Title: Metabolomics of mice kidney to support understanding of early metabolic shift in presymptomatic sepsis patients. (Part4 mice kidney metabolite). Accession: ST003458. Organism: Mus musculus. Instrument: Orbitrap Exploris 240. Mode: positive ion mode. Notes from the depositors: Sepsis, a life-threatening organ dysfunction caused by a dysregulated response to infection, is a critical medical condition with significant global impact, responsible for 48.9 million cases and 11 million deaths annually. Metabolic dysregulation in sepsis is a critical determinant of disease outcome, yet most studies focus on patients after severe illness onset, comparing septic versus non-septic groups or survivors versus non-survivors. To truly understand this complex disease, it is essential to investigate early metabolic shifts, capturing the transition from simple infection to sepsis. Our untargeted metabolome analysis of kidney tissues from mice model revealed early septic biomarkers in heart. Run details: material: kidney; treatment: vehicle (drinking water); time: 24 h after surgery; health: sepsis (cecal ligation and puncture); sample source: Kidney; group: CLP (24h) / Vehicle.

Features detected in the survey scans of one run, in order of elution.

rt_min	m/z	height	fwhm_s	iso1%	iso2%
9.68	203.128	1.8e6	4	12	-
9.68	217.143	1.7e6	4	13	-
9.68	716.437	1.5e6	9	41	12
9.68	185.117	9.5e5	5	-	-
9.68	318.264	8.6e5	7	19	-
9.68	231.159	7.9e5	4	-	-
9.68	584.359	6.0e5	10	-	-
9.68	325.178	2.6e5	7	-	-
9.68	496.306	2.4e5	10	-	-
9.70	672.411	1.0e6	9	45	12
9.72	628.385	7.8e5	9	-	-
9.75	444.362	4.6e5	4	33	-
9.75	372.347	3.7e5	4	-	-
9.75	540.332	3.5e5	10	41	-
9.82	227.201	2.6e5	5	-	-
9.82	406.121	2.6e5	4	-	-
9.86	383.141	2.5e5	4	-	-
9.87	214.216	2.6e5	3	-	-
9.90	343.332	6.5e5	5	24	-
9.96	285.243	2.9e5	9	-	-
9.97	571.429	2.5e5	19	59	-
9.98	568.340	1.7e6	5	32	7
9.99	463.131	1.3e6	4	43	25
9.99	371.101	4.6e5	4	25	-
9.99	445.120	3.7e5	4	29	-
9.99	480.158	3.6e5	4	43	-
9.99	297.083	3.1e5	4	-	-
9.99	223.064	2.6e5	4	-	-
10.06	272.258	1.2e6	5	21	-
10.06	353.230	3.6e5	9	23	-
10.06	294.240	3.1e5	5	-	-
10.16	228.232	1.0e6	4	16	-
10.20	299.258	7.9e5	11	19	-
10.20	313.274	4.7e5	11	19	-
10.26	261.242	5.6e5	5	-	-
10.28	385.154	4.4e5	5	27	-
10.29	363.172	7.7e5	4	21	-
10.30	283.263	3.9e5	172	28	-
10.31	325.235	2.4e5	5	-	-
10.34	370.295	2.5e5	8	-	-
10.43	364.342	3.6e5	5	-	-
10.43	471.236	3.3e5	5	24	-
10.48	371.101	6.9e5	5	28	17
10.52	228.232	3.9e5	6	-	-
10.54	688.521	3.2e5	6	42	-
10.56	408.368	4.3e5	5	33	-
10.57	488.325	6.3e5	5	20	-
10.59	600.468	5.8e5	5	33	-
10.61	556.442	6.0e5	10	41	-
10.61	379.238	4.1e5	4	31	-
10.61	250.086	2.7e5	4	-	-
10.64	172.133	8.2e5	6	-	-
10.65	303.253	1.4e6	4	16	-
10.65	285.242	1.2e6	5	22	-
10.65	194.115	7.7e5	6	-	-
10.65	155.107	5.1e5	7	-	-
10.65	341.209	4.1e5	4	-	-
10.65	173.117	2.4e5	9	-	-
10.69	532.351	5.6e5	5	21	-
10.70	452.395	5.8e5	5	30	-
10.73	705.438	2.4e5	7	87	-
10.76	644.495	4.8e5	5	-	-
10.76	683.424	3.9e5	5	79	-
10.78	600.468	5.7e5	6	-	-
10.79	661.411	4.6e5	6	81	-
10.81	496.421	6.0e5	5	31	-
10.82	556.442	6.5e5	6	-	-
10.82	639.398	6.4e5	6	71	-
10.82	368.425	3.3e5	76	32	-
10.82	576.378	2.5e5	5	-	-
10.84	617.385	6.7e5	6	79	-
10.84	512.416	6.2e5	6	-	-
10.86	468.390	5.4e5	7	25	-
10.87	336.326	3.2e5	12	24	-
10.88	595.372	8.8e5	5	73	-
10.89	424.364	3.3e5	12	-	-
10.92	573.359	8.8e5	6	78	-
10.93	540.447	3.4e5	5	36	-
10.94	628.463	2.7e5	6	30	-
10.95	551.346	9.3e5	6	64	-
10.96	399.359	4.7e5	5	29	-
10.98	529.332	8.4e5	5	62	-
11.00	732.547	3.4e5	5	40	-
11.00	584.473	2.4e5	5	-	-
11.02	507.319	5.6e5	6	74	-
11.02	540.411	2.4e5	7	31	-
11.04	253.214	8.1e5	5	15	-
11.04	688.521	5.0e5	5	38	-
11.04	255.232	3.8e5	6	18	-
11.06	644.495	7.2e5	5	38	-
11.06	485.306	3.7e5	7	92	-
11.09	600.468	1.0e6	5	28	-
11.09	908.553	2.9e5	7	60	-
11.11	414.270	2.9e5	12	-	-
11.12	556.442	1.1e6	5	34	-
11.13	864.526	3.6e5	7	64	-
11.13	71.086	2.5e5	18	-	-
11.14	512.416	1.3e6	5	32	6
11.14	413.266	1.1e6	12	-	-
11.18	468.390	1.4e6	5	27	-
11.18	820.500	4.6e5	5	55	-
11.19	292.285	3.2e5	5	-	-
11.19	297.241	2.6e5	5	-	-
11.20	654.332	1.8e6	5	35	9
11.20	424.363	1.4e6	5	30	6
11.20	584.437	2.9e5	6	35	-
11.20	637.305	2.5e5	5	38	-
11.21	659.288	3.5e5	5	-	-
11.22	380.337	1.0e6	5	21	-
11.22	363.311	6.5e5	5	25	-
11.22	776.474	4.1e5	6	53	-
11.23	319.284	9.6e5	5	23	-
11.23	336.311	6.6e5	5	18	-
11.24	540.411	2.8e5	5	-	-
11.25	732.448	3.8e5	6	42	-
11.28	269.248	3.4e5	7	-	-
11.30	688.421	2.8e5	6	61	-
11.33	644.395	2.5e5	6	49	-
11.40	746.563	2.7e5	9	46	-
11.45	702.537	4.2e5	8	43	-
11.48	658.510	6.2e5	8	39	-
11.52	614.484	8.5e5	9	35	-
11.54	553.408	5.5e5	22	35	-
11.54	703.575	2.9e5	57	-	-
11.55	570.458	9.8e5	8	35	8
11.58	526.432	9.9e5	8	30	-
11.61	482.405	8.2e5	9	30	-
11.65	438.379	6.1e5	9	-	-
11.65	255.232	3.9e5	7	22	-
11.65	371.363	2.4e5	6	-	-
11.67	698.264	1.1e6	118	-	-
11.68	678.338	4.5e5	112	-	-
11.69	315.253	4.3e5	6	23	-
11.75	371.316	1.1e6	13	25	-
11.75	702.537	3.7e5	7	38	-
11.75	661.312	2.8e5	96	-	-
11.76	683.294	6.7e5	116	-	-
11.76	554.176	5.8e5	5	46	36
11.76	371.101	2.8e5	6	32	-
11.79	393.298	2.8e5	12	28	-
11.83	614.484	6.6e5	7	39	-
11.85	430.389	8.2e5	6	26	-
11.87	570.458	9.0e5	8	32	-
11.88	699.268	3.5e5	108	-	-
11.90	526.431	8.7e5	9	-	-
11.92	440.410	1.5e6	5	30	-
11.93	527.435	2.5e5	7	-	-
11.93	377.229	2.5e5	5	-	-
11.94	482.405	8.2e5	7	25	-
11.97	394.353	2.8e5	9	-	-
12.00	300.290	3.5e5	6	-	-
12.02	388.394	2.6e5	7	28	-
12.04	598.453	3.3e5	9	-	-
12.11	554.429	3.0e5	9	44	-
12.15	510.400	3.4e5	9	29	-
12.20	278.245	1.0e6	5	15	-
12.30	570.458	2.8e5	7	35	-
12.34	526.431	2.9e5	7	29	-
12.38	482.405	3.4e5	7	27	-
12.39	598.453	2.7e5	8	30	-
12.42	479.371	3.4e5	34	-	-
12.42	438.379	2.9e5	7	-	-
12.42	385.379	2.4e5	6	-	-
12.43	313.274	8.7e5	7	20	-
12.43	331.284	8.3e5	6	19	-
12.43	439.379	2.7e5	22	20	-
12.44	289.274	3.0e5	7	-	-
12.47	427.303	3.1e5	7	24	-
12.47	554.429	2.7e5	7	40	-
12.48	333.300	2.4e5	9	-	-
12.49	348.275	2.5e5	7	-	-
12.72	628.501	2.7e5	13	43	-
12.79	584.473	3.8e5	13	-	-
12.83	540.447	4.2e5	12	34	-
12.86	87.079	6.8e5	5	-	-
12.88	496.421	4.4e5	12	30	-
12.93	282.279	1.1e6	6	22	-
12.93	452.394	3.6e5	13	31	-
12.93	304.261	3.2e5	5	22	-
13.01	257.247	2.7e5	7	-	-
13.02	239.237	1.2e6	6	18	-
13.02	374.307	8.9e5	7	20	-
13.02	379.263	3.9e5	7	27	-
13.02	388.323	3.8e5	7	-	-
13.02	71.086	2.4e5	8	-	-
13.03	691.529	4.0e5	5	56	-
13.03	357.280	3.3e5	6	-	-
13.03	686.578	2.4e5	4	54	-
13.05	362.327	1.2e6	7	20	-
13.12	540.447	2.6e5	7	-	-
13.35	540.447	2.7e5	11	35	-
13.40	496.421	2.5e5	11	31	-
13.86	366.373	2.4e5	28	30	-
13.93	540.447	3.1e5	7	27	-
14.01	496.421	2.7e5	8	28	-
14.06	452.395	2.8e5	8	28	-
14.08	303.289	2.5e5	8	-	-
14.35	670.233	2.8e5	40	-	-
14.38	654.259	6.2e5	45	28	-
14.39	649.304	3.3e5	42	27	-
14.49	632.277	2.6e5	42	-	-
14.85	412.379	2.7e5	7	26	-
